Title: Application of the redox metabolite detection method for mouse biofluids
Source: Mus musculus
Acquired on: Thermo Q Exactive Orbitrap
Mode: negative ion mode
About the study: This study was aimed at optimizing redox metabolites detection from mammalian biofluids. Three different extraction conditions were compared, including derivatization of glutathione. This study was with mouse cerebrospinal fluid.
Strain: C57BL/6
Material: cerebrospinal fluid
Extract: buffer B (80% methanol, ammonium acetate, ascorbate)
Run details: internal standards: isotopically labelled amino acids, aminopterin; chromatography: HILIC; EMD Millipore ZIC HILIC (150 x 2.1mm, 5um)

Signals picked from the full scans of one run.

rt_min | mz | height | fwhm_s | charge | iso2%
3.30 | 139.051 | 2.3e4 | 17 | - | -
3.30 | 146.046 | 2.0e4 | 9 | - | -
3.30 | 300.986 | 2.0e4 | 17 | - | -
3.30 | 88.988 | 1.8e4 | 33 | - | -
3.30 | 307.264 | 1.8e4 | 8 | - | -
3.32 | 96.977 | 1.1e5 | 92 | - | -
3.32 | 191.020 | 1.1e5 | 18 | - | -
3.32 | 119.035 | 7.7e4 | 15 | - | -
3.32 | 218.031 | 4.1e4 | 14 | - | -
3.32 | 124.991 | 3.8e4 | 14 | - | -
3.32 | 405.029 | 3.2e4 | 11 | - | -
3.32 | 153.092 | 2.3e4 | 18 | - | -
3.32 | 142.015 | 2.2e4 | 20 | - | -
3.32 | 254.031 | 2.1e4 | 14 | - | -
3.32 | 277.057 | 2.1e4 | 9 | - | -
3.32 | 118.005 | 2.0e4 | 18 | - | -
3.32 | 112.988 | 1.9e4 | 11 | - | -
3.35 | 224.083 | 3.5e4 | 62 | - | -
3.35 | 91.040 | 3.3e4 | 30 | - | -
3.35 | 125.024 | 1.7e4 | 9 | - | -
3.37 | 153.031 | 3.6e4 | 30 | - | -
3.37 | 139.077 | 3.3e4 | 20 | - | -
3.37 | 230.031 | 3.2e4 | 6 | - | -
3.37 | 107.025 | 2.3e4 | 24 | - | -
3.37 | 213.002 | 2.3e4 | 11 | - | -
3.37 | 222.984 | 2.2e4 | 6 | - | -
3.37 | 164.978 | 2.1e4 | 8 | - | -
3.37 | 221.118 | 2.0e4 | 9 | - | -
3.37 | 197.020 | 1.8e4 | 6 | - | -
3.39 | 313.057 | 7.4e4 | 14 | 1 | -
3.40 | 327.036 | 6.2e4 | 5 | - | -
3.40 | 373.042 | 5.4e4 | 17 | - | -
3.40 | 274.057 | 5.0e4 | 15 | - | -
3.40 | 214.036 | 3.1e4 | 27 | - | -
3.40 | 219.015 | 2.8e4 | 12 | - | -
3.40 | 269.030 | 2.8e4 | 6 | - | -
3.40 | 221.182 | 2.6e4 | 8 | - | -
3.40 | 267.144 | 1.9e4 | 8 | - | -
3.42 | 220.046 | 1.2e5 | 6 | - | -
3.42 | 185.057 | 9.6e4 | 15 | - | -
3.42 | 217.035 | 6.3e4 | 21 | - | -
3.42 | 155.994 | 5.7e4 | 17 | - | -
3.42 | 168.030 | 4.0e4 | 17 | - | -
3.42 | 271.046 | 3.3e4 | 15 | - | -
3.42 | 127.999 | 2.8e4 | 14 | - | -
3.42 | 211.134 | 2.3e4 | 33 | - | -
3.42 | 321.047 | 2.1e4 | 6 | - | -
3.42 | 149.061 | 2.1e4 | 15 | - | -
3.42 | 280.207 | 1.8e4 | 6 | - | -
3.44 | 288.073 | 8.1e4 | 17 | - | -
3.44 | 299.089 | 2.7e4 | 29 | - | -
3.45 | 113.036 | 6.8e4 | 14 | - | -
3.45 | 151.051 | 4.8e4 | 32 | - | -
3.45 | 140.035 | 3.6e4 | 23 | - | -
3.45 | 187.061 | 3.4e4 | 33 | - | -
3.45 | 125.900 | 3.3e4 | 15 | - | -
3.45 | 108.009 | 2.7e4 | 15 | - | -
3.45 | 105.056 | 2.4e4 | 36 | - | -
3.45 | 130.993 | 2.1e4 | 9 | - | -
3.45 | 156.941 | 2.0e4 | 9 | - | -
3.45 | 265.164 | 1.8e4 | 30 | - | -
3.45 | 213.150 | 1.8e4 | 6 | - | -
3.45 | 240.013 | 1.7e4 | 5 | - | -
3.45 | 167.058 | 1.7e4 | 14 | - | -
3.47 | 179.994 | 5.1e4 | 17 | - | -
3.47 | 93.019 | 3.5e4 | 8 | - | -
3.47 | 138.056 | 3.3e4 | 21 | - | -
3.47 | 157.051 | 2.6e4 | 9 | - | -
3.47 | 242.176 | 1.8e4 | 17 | - | -
3.47 | 372.971 | 1.8e4 | 5 | - | -
3.50 | 345.047 | 6.9e4 | 16 | - | -
3.50 | 253.019 | 3.6e4 | 16 | - | -
3.50 | 298.047 | 2.8e4 | 6 | - | -
3.50 | 159.030 | 2.3e4 | 9 | - | -
3.50 | 107.934 | 2.2e4 | 11 | - | -
3.50 | 123.020 | 2.2e4 | 44 | - | -
3.50 | 166.015 | 1.8e4 | 8 | - | -
3.52 | 96.985 | 3.4e4 | 119 | - | -
3.52 | 327.036 | 2.7e4 | 6 | - | -
3.52 | 189.024 | 2.4e4 | 18 | - | -
3.52 | 180.989 | 2.1e4 | 26 | - | -
3.52 | 184.995 | 2.1e4 | 6 | - | -
3.52 | 197.020 | 2.0e4 | 9 | - | -
3.52 | 144.976 | 2.0e4 | 9 | - | -
3.52 | 93.009 | 1.9e4 | 6 | - | -
3.52 | 82.030 | 1.7e4 | 8 | - | -
3.55 | 85.030 | 1.0e5 | 77 | - | -
3.55 | 169.000 | 3.7e4 | 14 | - | -
3.55 | 151.999 | 2.5e4 | 17 | - | -
3.58 | 136.033 | 3.2e4 | 18 | - | -
3.58 | 90.028 | 3.1e4 | 12 | - | -
3.58 | 307.084 | 2.7e4 | 11 | - | -
3.60 | 182.046 | 6.8e4 | 18 | - | -
3.60 | 135.056 | 5.2e4 | 30 | - | -
3.60 | 155.071 | 3.1e4 | 18 | - | -
3.60 | 381.068 | 2.5e4 | 14 | - | -
3.60 | 145.087 | 2.3e4 | 18 | - | -
3.60 | 284.041 | 2.2e4 | 20 | - | -
3.60 | 166.023 | 2.2e4 | 29 | - | -
3.60 | 159.103 | 1.9e4 | 17 | - | -
3.62 | 269.987 | 1.2e5 | 21 | - | -
3.62 | 394.965 | 9.4e4 | 3 | - | -
3.63 | 185.020 | 6.1e4 | 20 | - | -
3.63 | 212.057 | 4.7e4 | 18 | - | -
3.63 | 153.986 | 4.3e4 | 17 | - | -
3.63 | 133.992 | 4.1e4 | 15 | - | -
3.63 | 230.067 | 4.0e4 | 12 | - | -
3.63 | 118.023 | 3.3e4 | 14 | - | -
3.63 | 371.026 | 2.3e4 | 14 | - | -
3.65 | 123.056 | 1.2e5 | 18 | - | -
3.65 | 250.057 | 5.6e4 | 23 | - | -
3.65 | 159.066 | 3.7e4 | 15 | - | -
3.65 | 93.019 | 3.2e4 | 8 | - | -
3.65 | 188.017 | 2.3e4 | 12 | - | -
3.65 | 185.077 | 2.1e4 | 6 | - | -
3.65 | 167.046 | 2.1e4 | 15 | - | -
3.65 | 284.089 | 1.9e4 | 14 | - | -
3.65 | 94.977 | 1.8e4 | 6 | - | -
3.68 | 145.051 | 7.7e4 | 47 | - | -
3.68 | 169.087 | 4.3e4 | 100 | - | -
3.68 | 213.143 | 2.6e4 | 6 | - | -
3.68 | 224.028 | 1.8e4 | 8 | - | -
3.68 | 86.025 | 1.8e4 | 9 | - | -
3.68 | 77.970 | 1.8e4 | 14 | - | -
3.68 | 341.115 | 1.8e4 | 8 | - | -
3.70 | 145.014 | 1.2e5 | 68 | - | -
3.70 | 184.998 | 6.7e4 | 14 | - | -
3.70 | 133.041 | 4.0e4 | 23 | - | -
3.70 | 185.023 | 3.8e4 | 9 | - | -
3.70 | 246.984 | 2.8e4 | 17 | - | -
3.70 | 94.984 | 2.3e4 | 8 | - | -
3.70 | 149.061 | 2.2e4 | 6 | - | -
3.73 | 96.993 | 4.4e4 | 14 | - | -
3.73 | 288.036 | 3.9e4 | 21 | - | -
3.73 | 312.956 | 3.4e4 | 9 | - | -
3.73 | 178.996 | 3.1e4 | 20 | - | -
3.73 | 334.896 | 2.7e4 | 14 | - | -
3.73 | 98.001 | 2.6e4 | 29 | - | -
3.73 | 165.997 | 2.5e4 | 12 | - | -
3.73 | 125.900 | 2.5e4 | 6 | - | -
3.73 | 153.992 | 2.2e4 | 21 | - | -
3.73 | 118.005 | 2.2e4 | 9 | - | -
3.73 | 233.191 | 1.7e4 | 9 | - | -
3.73 | 297.280 | 1.7e4 | 10 | - | -
3.75 | 330.047 | 3.2e4 | 24 | - | -
3.75 | 381.374 | 2.1e4 | 11 | - | -
3.75 | 281.078 | 2.1e4 | 21 | - | -
3.75 | 125.061 | 1.8e4 | 11 | - | -
3.75 | 157.051 | 1.7e4 | 15 | - | -
3.78 | 96.977 | 1.1e5 | 17 | - | -
3.78 | 220.147 | 4.9e4 | 8 | - | -
3.78 | 131.035 | 3.0e4 | 23 | - | -
3.78 | 107.934 | 2.9e4 | 9 | - | -
3.80 | 183.103 | 2.6e4 | 26 | - | -
3.80 | 249.171 | 2.0e4 | 33 | - | -
3.83 | 100.040 | 6.5e4 | 36 | - | -
3.83 | 257.981 | 4.0e4 | 15 | - | -
3.83 | 180.989 | 2.6e4 | 11 | - | -
3.83 | 301.020 | 2.1e4 | 16 | - | -
3.83 | 182.964 | 1.9e4 | 12 | - | -
3.83 | 341.196 | 1.9e4 | 11 | - | -
3.83 | 163.077 | 1.9e4 | 14 | - | -
3.83 | 251.096 | 1.8e4 | 16 | - | -
3.83 | 139.051 | 1.8e4 | 14 | - | -
3.83 | 166.015 | 1.7e4 | 6 | - | -
3.83 | 267.144 | 1.7e4 | 12 | - | -
3.83 | 128.007 | 1.7e4 | 14 | - | -
3.85 | 320.896 | 4.2e4 | 35 | - | -
3.85 | 112.004 | 4.6e4 | 21 | - | -
3.85 | 212.002 | 3.9e4 | 18 | - | -
3.85 | 81.046 | 3.1e4 | 20 | - | -
3.85 | 184.968 | 2.9e4 | 27 | - | -
3.85 | 260.929 | 2.7e4 | 11 | - | -
3.85 | 176.028 | 2.6e4 | 23 | - | -
3.85 | 93.018 | 2.5e4 | 8 | - | -
3.85 | 153.031 | 2.4e4 | 80 | - | -
3.85 | 287.004 | 2.4e4 | 14 | - | -
3.85 | 153.092 | 2.2e4 | 23 | - | -
3.85 | 282.911 | 1.9e4 | 8 | - | -
3.85 | 166.051 | 1.8e4 | 39 | - | -
3.85 | 223.077 | 1.8e4 | 5 | - | -
3.85 | 138.056 | 1.8e4 | 8 | - | -
3.85 | 333.047 | 1.8e4 | 20 | - | -
3.85 | 108.021 | 1.7e4 | 8 | - | -
3.88 | 142.999 | 4.1e4 | 9 | - | -
3.88 | 360.889 | 2.4e4 | 17 | - | -
3.88 | 313.079 | 2.2e4 | 5 | - | -
3.90 | 220.936 | 4.2e4 | 11 | - | -
3.90 | 199.036 | 2.4e4 | 12 | - | -
3.90 | 339.327 | 2.0e4 | 12 | - | -
3.90 | 225.150 | 1.7e4 | 3 | - | -
3.90 | 261.994 | 1.7e4 | 21 | - | -
3.93 | 172.025 | 3.8e4 | 15 | - | -
3.93 | 251.067 | 3.0e4 | 14 | - | -
3.93 | 159.066 | 2.7e4 | 21 | - | -
3.93 | 151.077 | 2.0e4 | 11 | - | -
3.93 | 265.163 | 1.8e4 | 5 | - | -
3.95 | 160.025 | 1.1e5 | 18 | - | -
3.95 | 184.025 | 3.3e4 | 47 | - | -
3.95 | 332.063 | 2.4e4 | 3 | - | -
3.95 | 226.036 | 2.1e4 | 12 | - | -
3.95 | 170.010 | 2.0e4 | 24 | - | -
3.95 | 201.113 | 1.8e4 | 9 | - | -
3.95 | 280.207 | 1.8e4 | 11 | - | -
3.98 | 215.067 | 8.9e4 | 17 | - | -
3.98 | 146.966 | 4.6e4 | 15 | - | -
3.98 | 207.139 | 2.5e4 | 88 | - | -
3.98 | 231.051 | 2.3e4 | 4 | - | -
3.98 | 232.046 | 2.2e4 | 9 | - | -
3.98 | 188.057 | 1.8e4 | 15 | - | -
3.98 | 318.083 | 1.7e4 | 8 | - | -
4.00 | 200.020 | 9.5e4 | 29 | - | -
4.00 | 361.042 | 3.4e4 | 15 | - | -
4.00 | 221.182 | 2.6e4 | 18 | - | -
4.00 | 194.082 | 2.4e4 | 18 | - | -
4.00 | 205.035 | 2.1e4 | 15 | - | -
4.00 | 167.038 | 1.9e4 | 12 | - | -
4.00 | 223.076 | 1.8e4 | 8 | - | -
4.00 | 125.024 | 1.8e4 | 9 | - | -
4.00 | 319.900 | 1.7e4 | 8 | - | -
4.03 | 111.020 | 1.1e5 | 36 | - | -
4.03 | 154.999 | 4.6e4 | 21 | - | -
4.03 | 186.041 | 3.3e4 | 21 | - | -
4.03 | 136.949 | 2.7e4 | 35 | - | -
4.03 | 93.019 | 2.5e4 | 6 | - | -
4.03 | 125.097 | 2.2e4 | 9 | - | -
4.03 | 105.056 | 2.2e4 | 8 | - | -
4.03 | 200.002 | 2.2e4 | 9 | - | -
4.03 | 287.004 | 2.0e4 | 6 | - | -
4.03 | 240.013 | 1.9e4 | 17 | - | -
4.03 | 230.067 | 1.8e4 | 6 | - | -
4.03 | 157.051 | 1.8e4 | 11 | - | -
4.03 | 213.041 | 1.7e4 | 6 | - | -
4.05 | 309.174 | 7.1e4 | 33 | - | -
4.05 | 257.981 | 5.3e4 | 3 | - | -
4.05 | 232.925 | 4.6e4 | 3 | - | -
4.05 | 353.201 | 3.6e4 | 26 | - | -
4.05 | 298.157 | 3.6e4 | 9 | - | -
4.05 | 194.940 | 3.4e4 | 20 | - | -
4.05 | 294.904 | 3.2e4 | 17 | - | -
4.05 | 364.991 | 3.0e4 | 5 | - | -
4.05 | 247.046 | 2.8e4 | 20 | - | -
4.05 | 154.943 | 2.8e4 | 11 | - | -
4.05 | 332.063 | 2.7e4 | 5 | - | -
4.05 | 267.144 | 2.3e4 | 12 | - | -
4.05 | 287.052 | 2.2e4 | 8 | - | -
4.05 | 130.993 | 2.0e4 | 14 | - | -
4.05 | 439.100 | 2.0e4 | 6 | - | -
4.05 | 287.041 | 2.0e4 | 18 | - | -
4.05 | 321.174 | 1.9e4 | 5 | - | -
4.05 | 397.227 | 1.9e4 | 9 | - | -
4.05 | 293.143 | 1.8e4 | 9 | - | -
4.07 | 319.067 | 2.7e4 | 9 | - | -
4.08 | 159.030 | 4.4e4 | 26 | - | -
4.08 | 199.134 | 2.2e4 | 30 | - | -
4.08 | 181.014 | 2.0e4 | 20 | - | -
4.08 | 223.134 | 1.9e4 | 9 | - | -
4.08 | 189.041 | 1.8e4 | 6 | - | -
4.10 | 219.015 | 4.8e4 | 17 | - | -
4.10 | 77.013 | 4.7e4 | 18 | - | -
4.10 | 161.046 | 2.7e4 | 23 | - | -
4.10 | 128.997 | 2.5e4 | 98 | - | -
4.10 | 155.046 | 2.3e4 | 9 | - | -
4.13 | 142.999 | 8.6e4 | 17 | - | -
4.13 | 134.047 | 7.9e4 | 26 | - | -
4.13 | 93.019 | 2.9e4 | 8 | - | -
4.13 | 75.011 | 2.7e4 | 6 | - | -
4.15 | 149.995 | 3.5e4 | 68 | - | -
4.18 | 185.118 | 3.3e4 | 33 | - | -
4.18 | 198.041 | 2.9e4 | 27 | - | -
4.18 | 201.004 | 2.4e4 | 14 | - | -
4.18 | 125.900 | 2.4e4 | 20 | - | -
4.18 | 288.072 | 2.3e4 | 27 | - | -
4.18 | 257.925 | 2.1e4 | 11 | - | -
4.18 | 203.020 | 2.1e4 | 8 | - | -
4.18 | 138.056 | 2.0e4 | 33 | - | -
4.18 | 221.155 | 1.8e4 | 3 | - | -
4.20 | 115.999 | 3.9e4 | 20 | - | -
4.20 | 210.986 | 3.2e4 | 20 | - | -
4.20 | 211.134 | 2.3e4 | 17 | - | -
4.20 | 205.035 | 2.2e4 | 8 | - | -
4.20 | 213.016 | 1.9e4 | 9 | - | -
4.20 | 297.917 | 1.8e4 | 6 | - | -
4.20 | 91.040 | 1.7e4 | 8 | - | -
4.20 | 336.899 | 1.7e4 | 9 | - | -
4.25 | 158.046 | 1.1e5 | 21 | - | -
4.25 | 422.095 | 5.5e4 | 27 | - | -
4.25 | 221.067 | 4.4e4 | 12 | - | -
4.25 | 74.001 | 2.8e4 | 20 | - | -
4.25 | 238.128 | 2.4e4 | 11 | - | -
4.25 | 127.040 | 2.4e4 | 23 | - | -
4.25 | 157.051 | 2.0e4 | 12 | - | -
4.25 | 254.998 | 1.7e4 | 11 | - | -
4.25 | 271.057 | 1.7e4 | 12 | - | -
4.28 | 126.020 | 1.1e5 | 27 | - | -
4.28 | 189.004 | 7.8e4 | 15 | - | -
4.28 | 110.976 | 6.0e4 | 17 | - | -
4.28 | 182.991 | 5.2e4 | 17 | - | -
4.28 | 178.994 | 2.6e4 | 15 | - | -
4.28 | 268.236 | 2.3e4 | 11 | - | -
4.28 | 262.153 | 2.3e4 | 12 | - | -
4.28 | 222.034 | 1.9e4 | 15 | - | -
4.28 | 275.021 | 1.9e4 | 6 | - | -
4.28 | 297.280 | 1.9e4 | 5 | - | -
4.28 | 223.077 | 1.7e4 | 6 | - | -
4.30 | 149.046 | 5.4e4 | 21 | - | -
4.30 | 90.028 | 3.4e4 | 26 | - | -
4.30 | 207.012 | 2.9e4 | 95 | - | -
4.30 | 144.976 | 2.2e4 | 18 | - | -
4.30 | 86.025 | 1.9e4 | 18 | - | -
4.30 | 139.001 | 1.8e4 | 8 | - | -
4.33 | 390.068 | 5.7e4 | 18 | 1 | -
4.33 | 243.012 | 4.5e4 | 18 | - | -
4.33 | 219.107 | 3.7e4 | 23 | - | -
4.33 | 250.979 | 3.5e4 | 24 | - | -
4.33 | 112.040 | 3.1e4 | 24 | - | -
4.33 | 206.067 | 2.7e4 | 20 | - | -
4.33 | 159.066 | 2.5e4 | 42 | - | -
4.33 | 125.097 | 2.4e4 | 23 | - | -
4.33 | 443.068 | 2.3e4 | 9 | - | -
4.33 | 125.024 | 2.2e4 | 8 | - | -
4.33 | 91.040 | 2.2e4 | 11 | - | -
4.33 | 112.999 | 2.1e4 | 26 | - | -
4.33 | 305.052 | 2.0e4 | 8 | - | -
4.33 | 167.038 | 1.9e4 | 20 | - | -
4.35 | 465.050 | 4.3e4 | 14 | - | -
4.35 | 316.951 | 3.8e4 | 14 | - | -
4.35 | 337.206 | 2.7e4 | 23 | - | -
4.35 | 424.964 | 1.7e4 | 24 | - | -
4.38 | 394.966 | 1.1e5 | 4 | - | -
4.38 | 335.062 | 4.3e4 | 21 | - | -
4.38 | 253.019 | 2.7e4 | 12 | - | -
4.38 | 197.958 | 2.5e4 | 44 | - | -
4.38 | 260.041 | 2.0e4 | 9 | - | -
4.38 | 304.068 | 2.0e4 | 9 | - | -
4.38 | 236.096 | 1.9e4 | 11 | - | -
4.38 | 201.113 | 1.7e4 | 8 | - | -
4.40 | 133.051 | 2.1e4 | 12 | - | -
4.40 | 249.171 | 2.1e4 | 5 | - | -
4.40 | 123.009 | 2.0e4 | 29 | - | -
4.40 | 168.030 | 1.8e4 | 8 | - | -
4.40 | 163.040 | 1.8e4 | 12 | - | -
4.43 | 142.015 | 1.0e5 | 26 | - | -
4.43 | 204.051 | 5.8e4 | 21 | - | -
4.43 | 301.020 | 3.2e4 | 10 | - | -
4.43 | 125.024 | 2.1e4 | 53 | - | -
4.43 | 212.075 | 2.0e4 | 17 | - | -
4.43 | 339.327 | 1.9e4 | 14 | - | -
4.46 | 218.031 | 5.1e4 | 24 | - | -
4.46 | 118.023 | 3.1e4 | 24 | - | -
4.46 | 159.103 | 2.4e4 | 6 | - | -
4.46 | 107.934 | 2.2e4 | 12 | - | -
4.46 | 240.013 | 2.2e4 | 11 | - | -
4.46 | 182.964 | 2.1e4 | 17 | - | -
4.46 | 151.076 | 2.0e4 | 23 | - | -
4.46 | 194.940 | 2.0e4 | 9 | - | -
4.48 | 216.051 | 1.1e5 | 21 | - | -
4.48 | 111.056 | 2.7e4 | 36 | - | -
4.48 | 131.071 | 2.5e4 | 54 | - | -
4.48 | 136.949 | 2.3e4 | 9 | - | -
4.48 | 125.900 | 2.2e4 | 15 | - | -
4.51 | 214.036 | 8.0e4 | 26 | - | -
4.51 | 184.968 | 3.3e4 | 54 | - | -
4.51 | 172.025 | 3.3e4 | 23 | - | -
4.51 | 219.045 | 2.8e4 | 20 | - | -
4.51 | 396.961 | 2.2e4 | 6 | - | -
4.53 | 99.009 | 9.8e4 | 54 | - | -
4.53 | 220.936 | 4.1e4 | 11 | - | -
4.53 | 93.019 | 3.1e4 | 8 | - | -
4.53 | 311.296 | 2.6e4 | 9 | - | -
4.53 | 143.035 | 2.2e4 | 24 | - | -
4.53 | 119.035 | 2.0e4 | 8 | - | -
4.53 | 149.061 | 1.9e4 | 8 | - | -
4.53 | 259.955 | 1.9e4 | 9 | - | -
4.53 | 341.115 | 1.7e4 | 9 | - | -
4.53 | 274.057 | 1.7e4 | 5 | - | -
4.56 | 96.977 | 1.2e5 | 8 | - | -
4.56 | 220.147 | 3.5e4 | 8 | - | -
4.56 | 236.096 | 1.9e4 | 29 | - | -
4.58 | 182.054 | 2.2e4 | 14 | - | -
4.61 | 166.018 | 1.1e5 | 21 | - | -
4.61 | 82.954 | 3.0e4 | 20 | - | -
4.61 | 154.943 | 2.5e4 | 9 | - | -
4.61 | 112.040 | 2.4e4 | 6 | - | -
4.61 | 159.103 | 2.2e4 | 9 | - | -
4.61 | 94.993 | 2.1e4 | 26 | - | -
4.61 | 168.013 | 2.0e4 | 6 | - | -
4.61 | 251.096 | 1.8e4 | 29 | - | -
4.61 | 96.970 | 1.7e4 | 38 | - | -
4.61 | 396.962 | 1.7e4 | 6 | - | -
4.63 | 112.988 | 1.1e5 | 21 | - | -
4.63 | 113.996 | 3.2e4 | 17 | - | -
4.63 | 136.974 | 2.8e4 | 77 | - | -
4.63 | 127.040 | 2.4e4 | 23 | - | -
4.63 | 210.041 | 2.2e4 | 21 | - | -
4.63 | 94.984 | 2.2e4 | 9 | - | -
4.63 | 107.934 | 2.2e4 | 9 | - | -
4.63 | 220.046 | 2.2e4 | 18 | - | -
4.63 | 224.028 | 1.9e4 | 5 | - | -
4.63 | 88.988 | 1.8e4 | 21 | - | -
